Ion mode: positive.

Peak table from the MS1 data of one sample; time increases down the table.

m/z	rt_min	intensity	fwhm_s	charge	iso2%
119.960	15.24	1.8e1	20	-	-
116.966	15.24	1.3e1	6	-	-
496.418	15.24	8.1e0	9	-	-
144.983	15.25	2.1e1	9	-	-
149.019	15.25	1.7e1	18	-	-
246.881	15.25	1.7e1	7	-	-
424.363	15.25	1.1e1	9	-	-
498.403	15.25	1.0e1	9	-	-
181.921	15.25	6.1e0	6	-	-
142.988	15.27	2.1e1	27	-	-
484.379	15.27	2.0e1	9	-	-
402.823	15.27	1.1e1	13	-	-
109.510	15.27	9.1e0	19	-	-
454.360	15.27	8.1e0	10	-	-
106.519	15.27	5.1e0	9	-	-
715.194	15.29	2.7e1	8	1	-
223.989	15.29	2.7e1	29	-	-
137.963	15.29	1.8e1	14	-	-
929.234	15.29	9.1e0	10	-	-
371.300	15.29	8.9e0	9	-	-
102.123	15.29	8.1e0	9	-	-
300.877	15.29	8.1e0	14	-	-
639.172	15.29	7.1e0	7	-	-
114.962	15.30	1.7e1	8	-	-
571.463	15.30	1.3e1	8	-	-
247.878	15.30	1.2e1	14	-	-
156.990	15.30	1.2e1	14	-	-
112.964	15.30	1.1e1	17	-	-
715.194	15.32	2.7e1	8	1	-
186.977	15.32	2.2e1	9	-	-
482.398	15.32	2.1e1	6	-	-
108.514	15.32	1.7e1	21	-	-
172.981	15.32	1.7e1	19	-	-
615.469	15.32	1.5e1	6	-	-
572.437	15.32	1.0e1	15	-	-
124.959	15.34	1.1e1	5	-	-
100.444	15.34	1.0e1	13	-	-
187.929	15.34	9.2e0	6	-	-
512.396	15.34	8.1e0	5	-	-
804.536	15.34	5.1e0	10	-	-
519.129	15.36	2.7e1	7	-	-
283.272	15.36	1.5e1	9	-	-
628.496	15.36	1.4e1	23	-	-
556.444	15.36	9.1e0	6	-	-
100.310	15.36	7.1e0	15	-	-
519.140	15.37	2.7e1	10	-	-
144.979	15.37	2.4e1	7	-	-
186.981	15.37	2.1e1	12	-	-
183.957	15.37	1.6e1	6	-	-
394.342	15.37	1.3e1	7	-	-
119.957	15.37	9.8e0	27	-	-
440.360	15.39	2.1e1	7	-	-
283.267	15.39	1.6e1	8	-	-
540.440	15.39	1.5e1	18	-	-
137.966	15.39	1.4e1	7	-	-
639.144	15.39	1.0e1	6	-	-
128.029	15.39	8.1e0	17	-	-
108.905	15.41	2.1e1	26	-	-
270.274	15.41	1.8e1	14	-	-
684.191	15.41	1.0e1	12	-	-
571.451	15.42	1.7e1	8	-	-
141.952	15.44	3.0e1	7	-	-
791.214	15.44	1.5e1	18	-	-
598.467	15.44	1.0e1	7	-	-
190.955	15.44	5.1e0	11	-	-
241.887	15.46	1.7e1	10	-	-
452.392	15.46	1.3e1	16	-	-
396.329	15.46	1.2e1	10	-	-
146.980	15.46	9.0e0	5	-	-
523.839	15.46	8.1e0	14	-	-
927.234	15.47	2.8e1	27	-	-
170.097	15.47	2.1e1	16	-	-
553.426	15.47	7.5e0	7	-	-
103.087	15.47	7.0e0	5	-	-
101.963	15.49	3.0e1	22	-	-
619.427	15.49	9.1e0	11	-	-
658.503	15.51	3.0e1	31	1	-
572.426	15.51	1.3e1	7	-	-
485.387	15.51	6.1e0	8	-	-
159.149	15.53	2.2e1	4	-	-
258.275	15.53	1.8e1	6	-	-
792.230	15.53	8.1e0	12	-	-
363.309	15.53	4.1e0	7	-	-
716.531	15.54	1.2e1	4	-	-
465.368	15.56	1.3e1	7	-	-
536.160	15.58	3.0e1	8	-	-
928.228	15.58	1.8e1	13	-	-
111.518	15.58	1.4e1	11	-	-
531.379	15.58	1.0e1	10	-	-
529.418	15.58	6.1e0	15	-	-
759.206	15.59	9.1e0	7	-	-
102.007	15.59	9.1e0	6	-	-
153.128	15.61	1.2e1	9	-	-
366.309	15.63	1.2e1	17	-	-
391.285	15.65	2.7e1	9	-	-
186.974	15.65	2.1e1	9	-	-
452.378	15.65	1.7e1	10	-	-
174.983	15.65	6.6e0	8	-	-
715.175	15.66	2.6e1	7	-	-
302.898	15.66	1.2e1	8	-	-
377.329	15.66	1.0e1	8	-	-
171.146	15.68	2.1e1	21	-	-
396.327	15.68	2.0e1	7	-	-
102.068	15.68	1.5e1	10	-	-
100.956	15.68	1.3e1	11	-	-
172.986	15.68	1.1e1	7	-	-
179.066	15.68	8.1e0	5	-	-
421.350	15.68	6.4e0	6	-	-
427.369	15.70	2.5e1	16	-	-
228.196	15.70	1.7e1	11	-	-
136.022	15.70	1.3e1	9	-	-
156.987	15.71	1.0e1	5	-	-
137.961	15.71	8.1e0	20	-	-
738.549	15.71	4.1e0	11	-	-
807.211	15.73	1.0e1	13	-	-
509.404	15.73	9.1e0	9	-	-
424.355	15.73	7.6e0	11	-	-
102.091	15.75	3.0e1	37	-	-
485.401	15.75	3.0e1	8	-	-
340.348	15.75	2.2e1	4	-	-
659.500	15.75	1.5e1	11	-	-
135.969	15.75	1.5e1	10	-	-
537.152	15.76	2.0e1	5	-	-
716.195	15.76	1.7e1	15	-	-
141.959	15.78	1.8e1	11	-	-
487.358	15.78	1.2e1	15	-	-
519.125	15.78	1.0e1	11	-	-
614.483	15.80	3.0e1	7	-	-
149.021	15.80	1.7e1	15	-	-
284.910	15.80	1.6e1	11	-	-
684.199	15.80	1.5e1	26	1	-
702.537	15.83	1.8e1	12	-	-
241.878	15.83	1.0e1	7	-	-
409.917	15.85	2.6e1	6	-	-
927.236	15.85	2.0e1	6	-	-
139.989	15.85	2.0e1	15	-	-
142.096	15.85	1.1e1	15	-	-
112.515	15.85	5.1e0	11	-	-
101.007	15.87	2.5e1	11	-	-
172.983	15.87	1.7e1	13	-	-
160.946	15.87	5.1e0	10	-	-
658.495	15.88	2.6e1	10	-	-
528.409	15.88	2.1e1	8	-	-
483.832	15.88	8.1e0	6	-	-
245.877	15.90	2.9e1	16	-	-
170.094	15.90	2.8e1	9	-	-
396.330	15.90	1.4e1	9	-	-
113.965	15.90	1.3e1	8	-	-
186.978	15.90	1.1e1	6	-	-
124.086	15.90	1.0e1	37	-	-
688.188	15.90	5.1e0	6	-	-
527.435	15.92	1.1e1	6	-	-
612.163	15.92	1.0e1	10	-	-
114.955	15.92	6.1e0	11	-	-
135.972	15.92	5.1e0	7	-	-
438.369	15.93	1.7e1	24	-	-
429.392	15.93	7.1e0	8	-	-
106.906	15.95	2.5e1	30	-	-
117.961	15.95	1.6e1	11	-	-
101.965	15.95	1.3e1	10	-	-
111.520	15.95	7.1e0	14	-	-
102.127	15.97	2.1e1	36	-	-
270.272	15.97	1.6e1	12	-	-
715.187	15.97	1.6e1	12	1	-
186.980	15.97	1.0e1	10	-	-
246.873	15.97	7.1e0	8	-	-
279.233	15.97	6.1e0	8	-	-
339.342	15.99	2.6e1	10	-	-
484.387	15.99	2.6e1	10	-	-
335.277	15.99	1.7e1	10	-	-
498.371	15.99	1.0e1	4	-	-
179.062	15.99	7.1e0	9	-	-
120.055	15.99	5.1e0	8	-	-
482.395	16.00	2.5e1	14	-	-
100.009	16.00	2.1e1	8	-	-
468.371	16.00	8.3e0	6	-	-
421.334	16.00	6.1e0	12	-	-
177.050	16.00	6.1e0	6	-	-
614.480	16.02	2.7e1	6	-	-
108.905	16.02	2.1e1	26	-	-
145.951	16.02	2.1e1	13	-	-
538.161	16.02	1.8e1	7	-	-
199.178	16.02	9.1e0	10	-	-
124.090	16.02	7.1e0	12	-	-
149.021	16.04	1.7e1	11	-	-
272.273	16.04	1.3e1	7	-	-
133.973	16.04	1.3e1	7	-	-
185.985	16.04	6.1e0	5	-	-
401.290	16.07	1.1e1	5	-	-
153.124	16.07	6.1e0	12	-	-
297.074	16.09	9.1e0	5	-	-
281.253	16.09	7.1e0	5	-	-
482.404	16.10	2.2e1	11	-	-
112.016	16.10	1.9e1	9	-	-
184.986	16.10	1.6e1	26	-	-
627.220	16.12	7.1e0	8	-	-
195.116	16.12	5.1e0	6	-	-
359.238	16.12	4.1e0	9	-	-
170.093	16.14	2.8e1	12	-	-
236.163	16.14	1.4e1	6	-	-
